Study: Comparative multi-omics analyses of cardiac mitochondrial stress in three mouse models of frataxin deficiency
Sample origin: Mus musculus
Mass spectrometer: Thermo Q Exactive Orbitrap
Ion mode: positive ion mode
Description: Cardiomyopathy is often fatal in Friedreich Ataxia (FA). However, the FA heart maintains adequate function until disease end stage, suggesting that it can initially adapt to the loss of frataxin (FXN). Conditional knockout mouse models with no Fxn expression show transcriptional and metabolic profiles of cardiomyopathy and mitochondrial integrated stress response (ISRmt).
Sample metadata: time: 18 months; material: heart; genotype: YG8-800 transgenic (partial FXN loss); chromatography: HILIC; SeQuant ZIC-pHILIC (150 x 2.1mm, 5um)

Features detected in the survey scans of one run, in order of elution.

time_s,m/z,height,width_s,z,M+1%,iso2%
436,483.193,1.3e5,9,-,-,-
436,258.073,1.1e5,8,-,-,-
436,461.211,1.0e5,6,-,-,-
436,510.182,8.5e4,8,-,-,-
436,231.159,8.5e4,25,-,-,-
436,181.064,6.9e4,11,-,-,-
436,159.027,5.5e4,10,-,-,-
436,288.228,5.1e4,9,-,-,-
436,302.108,4.4e4,13,-,-,-
436,575.124,3.3e4,6,-,-,-
436,126.022,3.1e4,10,-,-,-
436,255.091,2.7e4,15,-,-,-
436,267.008,2.4e4,9,-,-,-
436,158.081,2.3e4,80,-,-,-
437,311.126,1.2e5,10,-,-,-
437,332.163,1.2e5,23,1,20,-
437,278.170,6.9e4,6,-,-,-
437,333.108,6.3e4,11,-,-,-
437,453.187,5.9e4,9,-,-,-
437,502.157,4.5e4,10,-,-,-
437,239.103,4.4e4,58,-,-,-
437,257.074,3.8e4,9,-,-,-
437,349.059,2.8e4,15,-,-,-
437,355.090,2.7e4,8,-,-,-
438,90.091,1.1e5,99,-,-,-
438,327.140,1.0e5,10,-,-,-
438,248.138,8.4e4,8,-,-,-
438,173.128,7.3e4,11,-,-,-
438,227.139,6.4e4,43,-,-,-
438,395.163,4.8e4,8,-,-,-
438,373.181,4.4e4,10,-,-,-
438,108.081,3.7e4,26,-,-,-
438,251.113,2.9e4,5,-,-,-
439,186.124,1.4e5,79,1,17,-
439,270.130,4.6e4,11,-,-,-
439,133.099,3.5e4,14,-,-,-
439,186.149,3.4e4,14,-,-,-
439,322.040,2.9e4,13,-,-,-
439,156.138,2.5e4,69,-,-,-
441,249.147,6.7e4,10,-,-,-
441,236.073,5.2e4,15,-,-,-
441,171.028,4.3e4,8,-,-,-
441,133.072,2.3e4,8,-,-,-
442,176.066,1.4e5,9,-,-,-
442,255.118,1.2e5,9,-,-,-
442,277.100,9.8e4,10,1,20,-
442,318.077,6.4e4,12,-,-,-
442,127.086,6.4e4,82,-,-,-
442,126.066,5.1e4,76,-,-,-
442,216.058,3.2e4,10,-,-,-
442,389.150,3.2e4,5,-,-,-
442,258.108,2.4e4,10,-,-,-
442,172.119,2.3e4,8,-,-,-
443,248.169,7.7e4,67,-,-,-
443,258.068,3.7e4,10,-,-,-
443,229.173,2.6e4,13,-,-,-
445,144.065,5.8e4,21,-,-,-
445,196.993,2.7e4,52,-,-,-
446,212.128,3.0e5,14,1,13,-
446,82.052,2.1e5,69,-,-,-
446,84.044,4.4e4,91,-,-,-
446,244.067,2.4e4,8,-,-,-
447,206.040,1.2e5,9,-,-,-
447,130.050,9.6e4,13,-,-,-
447,177.125,2.4e4,9,-,-,-
447,266.048,2.4e4,9,-,-,-
448,151.086,1.7e5,20,1,11,-
448,168.946,5.4e4,21,-,-,-
448,212.103,2.4e4,11,-,-,-
451,196.108,1.8e5,20,1,11,-
452,191.139,1.1e5,11,-,-,-
452,144.927,8.7e4,20,-,-,-
452,329.006,8.1e4,22,1,16,16
452,245.185,5.8e4,13,-,-,-
452,286.996,2.3e4,20,-,-,-
454,247.004,1.9e5,22,-,-,-
454,211.996,1.8e5,11,-,-,-
454,272.005,2.6e4,8,-,-,-
454,262.981,2.3e4,21,-,-,-
455,150.112,1.0e5,12,-,-,-
455,118.123,4.7e4,25,-,-,-
455,164.107,4.4e4,21,-,-,-
455,253.022,2.9e4,8,-,-,-
455,135.091,2.5e4,25,-,-,-
456,178.086,3.3e4,12,-,-,-
459,138.059,2.5e4,13,-,-,-
459,275.160,2.5e4,12,-,-,-
460,136.062,3.7e5,39,-,-,-
460,214.064,4.7e4,9,-,-,-
460,176.011,3.1e4,20,-,-,-
460,391.072,2.8e4,13,-,-,-
462,249.061,2.5e5,13,1,12,-
462,113.107,2.2e5,14,1,7,-
462,160.037,1.1e5,12,-,-,-
462,118.065,7.3e4,13,-,-,-
462,150.077,4.4e4,17,-,-,-
462,287.087,4.3e4,14,-,-,-
462,103.123,4.1e4,16,-,-,-
462,132.081,3.8e4,13,-,-,-
462,309.069,3.7e4,16,-,-,-
462,89.071,3.1e4,79,-,-,-
462,331.064,2.6e4,17,-,-,-
463,146.060,1.5e5,13,1,11,-
463,144.081,8.4e4,13,-,-,-
463,150.053,5.0e4,9,-,-,-
463,365.127,4.8e4,10,-,-,-
463,180.079,4.7e4,10,-,-,-
463,170.060,4.2e4,10,-,-,-
463,83.058,2.9e4,33,-,-,-
464,302.145,1.2e5,9,1,14,-
464,282.048,1.2e5,9,-,-,-
464,250.051,9.2e4,14,-,-,-
464,242.007,5.9e4,10,-,-,-
464,477.162,3.0e4,8,-,-,-
464,487.178,2.4e4,8,-,-,-
464,134.071,2.3e4,79,-,-,-
466,159.092,4.0e5,14,1,10,-
466,220.118,2.1e5,10,1,10,-
466,194.022,2.0e5,12,-,-,-
466,104.053,1.8e5,10,-,-,-
466,138.091,1.6e5,16,1,8,-
466,232.048,1.1e5,10,1,10,17
466,162.112,1.1e5,18,-,-,-
466,254.030,1.0e5,13,1,13,16
466,262.069,4.8e4,10,-,-,-
466,151.058,4.8e4,9,-,-,-
466,270.148,3.6e4,21,-,-,-
466,174.112,2.5e4,52,-,-,-
466,367.143,2.4e4,5,-,-,-
466,151.056,2.3e4,13,-,-,-
467,148.043,1.0e5,12,-,-,-
467,336.033,4.1e4,13,-,-,-
467,262.175,3.5e4,9,-,-,-
467,158.118,3.3e4,18,-,-,-
467,148.133,3.2e4,17,-,-,-
467,234.014,2.9e4,12,-,-,-
467,343.060,2.7e4,8,-,-,-
467,185.092,2.6e4,71,-,-,-
467,120.102,2.3e4,34,-,-,-
467,295.057,2.3e4,12,-,-,-
468,276.025,3.2e4,12,-,-,-
468,298.164,2.3e4,16,-,-,-
469,224.113,1.3e5,17,-,-,-
469,188.128,4.5e4,34,-,-,-
471,180.032,4.1e5,12,1,4,-
471,223.996,9.3e4,12,-,-,-
471,202.014,5.3e4,12,-,-,-
471,134.117,3.3e4,25,-,-,-
472,182.117,2.5e5,46,-,-,-
472,174.039,6.9e4,14,-,-,-
472,146.980,5.2e4,99,-,-,-
472,148.060,3.9e4,9,-,-,-
473,152.057,5.4e4,13,-,-,-
473,193.118,3.9e4,12,-,-,-
473,272.196,3.8e4,12,-,-,-
473,173.128,3.5e4,14,-,-,-
473,292.035,3.0e4,65,-,-,-
473,168.065,2.7e4,41,-,-,-
473,248.005,2.3e4,21,-,-,-
475,74.096,3.5e5,77,-,-,-
476,129.102,1.9e5,13,1,7,-
476,123.079,3.1e4,77,-,-,-
476,188.089,2.7e4,9,-,-,-
479,203.103,4.2e4,12,-,-,-
479,186.995,4.0e4,65,-,-,-
479,426.099,2.4e4,10,-,-,-
480,359.017,2.8e4,17,-,-,-
481,227.086,9.2e4,12,-,-,-
481,166.072,4.9e4,12,-,-,-
481,141.102,2.3e4,69,-,-,-
483,160.133,1.6e5,14,1,9,-
483,188.054,6.7e4,13,-,-,-
483,198.123,4.1e4,12,-,-,-
483,149.060,3.8e4,92,-,-,-
483,330.059,3.2e4,10,-,-,-
483,117.066,3.0e4,77,-,-,-
483,183.121,3.0e4,45,-,-,-
483,378.132,2.5e4,14,-,-,-
484,194.117,3.2e5,82,-,-,-
484,88.076,2.2e5,15,-,-,-
484,236.038,1.5e5,18,1,13,16
484,277.014,9.1e4,17,-,-,-
484,172.116,6.7e4,75,-,-,-
484,228.090,4.1e4,12,-,-,-
484,276.126,2.7e4,10,-,-,-
484,235.004,2.7e4,15,-,-,-
485,187.108,2.7e5,11,1,9,-
485,148.097,1.8e5,13,1,9,-
485,213.123,1.2e5,54,-,-,-
485,180.105,1.1e5,67,-,-,-
485,217.118,7.3e4,12,-,-,-
485,194.084,7.2e4,89,-,-,-
485,144.102,6.3e4,13,-,-,-
485,273.048,5.2e4,13,-,-,-
485,305.162,2.9e4,10,-,-,-
485,235.092,2.5e4,9,-,-,-
486,257.074,2.4e5,13,1,9,-
486,135.003,1.4e5,14,-,-,-
486,155.081,5.0e4,85,-,-,-
486,224.128,4.3e4,18,-,-,-
486,307.025,3.7e4,14,-,-,-
486,195.011,3.3e4,18,-,-,-
486,362.085,2.4e4,10,-,-,-
486,216.993,2.4e4,15,-,-,-
488,239.138,5.0e4,36,-,-,-
488,217.006,2.2e4,13,-,-,-
489,144.982,1.2e5,100,-,-,-
489,103.086,1.1e5,50,-,-,-
489,261.120,2.6e4,24,-,-,-
489,234.133,2.4e4,19,-,-,-
489,112.039,2.4e4,64,-,-,-
490,246.094,2.9e5,11,1,7,-
490,224.113,1.0e5,11,-,-,-
490,220.118,5.7e4,17,-,-,-
490,167.081,3.2e4,81,-,-,-
490,224.083,2.5e4,49,-,-,-
491,172.133,3.9e4,33,-,-,-
491,153.066,3.4e4,95,-,-,-
491,92.070,3.0e4,35,-,-,-
491,156.077,2.5e4,27,-,-,-
493,112.087,2.1e5,60,1,8,-
493,146.165,8.8e4,78,-,-,-
493,131.081,5.1e4,20,-,-,-
493,137.065,3.0e4,87,-,-,-
493,262.091,2.5e4,13,-,-,-
494,206.046,3.0e5,10,1,5,-
494,192.123,2.3e5,11,1,8,-
494,228.027,1.5e5,10,-,-,-
494,132.077,7.5e4,46,-,-,-
494,271.063,6.1e4,11,-,-,-
494,393.297,4.4e4,58,-,-,-
494,168.123,3.0e4,80,-,-,-
494,228.098,2.6e4,10,-,-,-
494,128.082,2.3e4,64,-,-,-
495,166.054,1.6e5,13,-,-,-
495,198.209,1.3e5,25,2,33,-
495,249.082,1.0e5,11,1,14,14
495,152.070,9.3e4,20,-,-,-
495,219.134,8.7e4,11,-,-,-
495,94.065,6.3e4,25,-,-,-
495,301.142,3.7e4,9,-,-,-
495,136.048,2.7e4,14,-,-,-
495,169.097,2.4e4,75,-,-,-
495,223.058,2.3e4,20,-,-,-
497,105.042,3.7e5,62,-,-,-
497,215.139,1.8e5,11,1,12,-
497,118.081,8.3e4,10,-,-,-
497,115.069,4.0e4,82,-,-,-
497,328.121,2.5e4,8,-,-,-
497,245.149,2.5e4,18,-,-,-
498,136.062,4.0e5,22,-,-,-
498,241.103,1.5e5,11,1,13,21
498,190.107,8.5e4,50,-,-,-
498,304.061,6.9e4,15,-,-,-
498,159.113,6.2e4,25,-,-,-
498,119.083,5.4e4,9,-,-,-
498,247.093,3.7e4,18,-,-,-
498,361.119,3.5e4,10,-,-,-
498,127.050,2.9e4,71,-,-,-
498,202.042,2.7e4,9,-,-,-
498,320.143,2.4e4,8,-,-,-
498,132.065,2.3e4,86,-,-,-
499,168.102,2.6e5,15,1,11,-
499,162.050,1.7e5,11,-,-,-
499,263.085,1.4e5,13,1,15,22
499,137.071,6.1e4,63,-,-,-
499,405.199,5.1e4,19,-,-,-
499,125.090,4.8e4,20,-,-,-
499,129.066,3.9e4,89,-,-,-
499,109.076,3.5e4,66,-,-,-
499,244.053,3.3e4,11,-,-,-
499,126.102,3.1e4,48,-,-,-
499,317.155,2.6e4,6,-,-,-
499,225.196,2.4e4,75,-,-,-
499,152.082,2.3e4,69,-,-,-
500,192.074,2.3e5,10,1,8,-
500,277.089,2.2e5,9,-,-,-
500,128.070,8.6e4,107,-,-,-
500,113.071,7.2e4,77,-,-,-
500,139.086,3.1e4,82,-,-,-
500,171.090,3.1e4,9,-,-,-
500,198.168,3.1e4,99,-,-,-
500,156.102,2.7e4,19,-,-,-
500,246.108,2.3e4,8,-,-,-
500,147.055,2.3e4,76,-,-,-
502,250.051,1.4e5,18,-,-,-
502,146.081,9.1e4,15,-,-,-
502,327.158,5.2e4,9,-,-,-
502,168.077,4.5e4,11,-,-,-
502,214.056,4.3e4,10,-,-,-
502,231.134,3.6e4,32,-,-,-
502,394.179,3.0e4,6,-,-,-
503,306.080,2.7e5,9,1,14,-
503,322.054,7.4e4,10,-,-,-
503,157.097,6.4e4,15,-,-,-
503,170.081,5.5e4,13,-,-,-
503,337.121,2.4e4,6,-,-,-
503,122.071,2.3e4,18,-,-,-
504,70.065,2.3e5,10,-,-,-
504,284.098,1.2e5,14,1,15,-
504,227.100,5.7e4,10,-,-,-
504,208.069,3.9e4,9,-,-,-
504,218.113,3.7e4,8,-,-,-
504,198.087,3.1e4,8,-,-,-
504,200.027,2.5e4,9,-,-,-
505,174.149,2.1e5,13,1,10,-
505,148.114,1.6e5,15,-,-,-
505,239.087,1.6e5,10,-,-,-
505,105.104,1.1e5,13,-,-,-
505,261.069,8.2e4,10,-,-,-
505,302.045,5.5e4,11,-,-,-
505,220.043,4.0e4,13,-,-,-
505,245.012,4.0e4,10,-,-,-
505,161.092,3.9e4,11,-,-,-
505,299.118,3.7e4,9,-,-,-
505,198.061,2.6e4,8,-,-,-
507,152.057,1.3e5,13,-,-,-
507,143.081,6.5e4,35,-,-,-
507,147.117,4.1e4,14,-,-,-
507,263.061,2.7e4,6,-,-,-
508,219.097,1.1e5,9,-,-,-
508,124.076,1.1e5,13,-,-,-
508,164.092,9.7e4,9,-,-,-
508,241.079,9.2e4,10,-,-,-
508,186.073,5.4e4,9,-,-,-
508,104.114,3.1e4,8,-,-,-
508,167.055,2.9e4,41,-,-,-
509,197.980,3.1e4,14,-,-,-
509,140.082,2.3e4,85,-,-,-
511,164.074,1.4e5,14,-,-,-
511,147.047,1.2e5,11,-,-,-
511,231.170,9.1e4,9,-,-,-
511,104.102,4.5e4,19,-,-,-
511,202.056,3.6e4,63,-,-,-
511,324.128,3.3e4,8,-,-,-
511,106.046,2.8e4,66,-,-,-
511,165.925,2.6e4,22,-,-,-
511,108.068,2.4e4,95,-,-,-
512,239.106,1.3e5,9,-,-,-
512,124.024,1.1e5,77,-,-,-
512,229.126,8.1e4,11,-,-,-
512,209.052,7.7e4,13,-,-,-
512,235.066,7.2e4,9,-,-,-
512,164.067,5.5e4,24,-,-,-
512,200.023,4.6e4,48,-,-,-
512,189.970,4.3e4,10,-,-,-
512,261.087,3.8e4,8,-,-,-
512,120.065,3.3e4,16,-,-,-
512,142.035,2.9e4,30,-,-,-
512,139.018,2.5e4,44,-,-,-
513,191.102,1.7e5,10,-,-,-
513,148.993,1.3e5,16,-,-,-
513,123.941,4.3e4,15,-,-,-
513,224.088,4.2e4,16,-,-,-
513,257.048,3.6e4,10,-,-,-
513,331.981,3.0e4,14,-,-,-
513,185.059,2.9e4,11,-,-,-
514,107.967,2.5e5,19,-,-,-
514,70.065,1.6e5,9,-,-,-
514,192.944,9.0e4,10,-,-,-
514,267.136,6.6e4,14,-,-,-
514,140.002,4.8e4,100,-,-,-
514,214.996,4.6e4,10,-,-,-
514,168.025,4.0e4,5,-,-,-
514,332.254,3.7e4,11,-,-,-
514,294.093,3.4e4,9,-,-,-
514,126.091,3.1e4,12,-,-,-
514,239.127,3.0e4,6,-,-,-
514,191.164,2.8e4,9,-,-,-
516,141.066,1.4e5,11,-,-,-
516,88.076,9.0e4,16,-,-,-
516,182.048,5.1e4,9,-,-,-
516,343.968,5.0e4,6,-,-,-
516,195.122,4.9e4,104,-,-,-
516,318.999,3.6e4,5,-,-,-
516,404.031,3.3e4,13,-,-,-
517,222.055,1.9e5,168,-,-,-
517,258.991,9.3e4,7,-,-,-
517,319.054,8.7e4,20,-,-,-
517,125.083,6.3e4,10,-,-,-
517,253.067,5.5e4,6,-,-,-
517,226.073,4.7e4,13,-,-,-
517,174.013,4.6e4,9,-,-,-
517,193.143,2.8e4,14,-,-,-
517,190.050,2.6e4,10,-,-,-
518,72.080,1.5e5,11,-,-,-
518,229.176,1.4e5,13,-,-,-
518,142.086,1.4e5,12,-,-,-
518,197.059,8.5e4,7,-,-,-
518,392.148,7.0e4,11,-,-,-
518,114.055,5.9e4,21,-,-,-
518,316.025,5.2e4,10,-,-,-
518,267.110,5.0e4,12,-,-,-
518,166.086,4.1e4,9,-,-,-
518,115.069,4.1e4,7,-,-,-
519,82.052,2.5e5,100,-,-,-
519,229.173,2.1e5,11,-,-,-
519,104.992,1.9e5,390,-,-,-
519,190.143,8.9e4,10,-,-,-
519,117.102,5.0e4,7,-,-,-
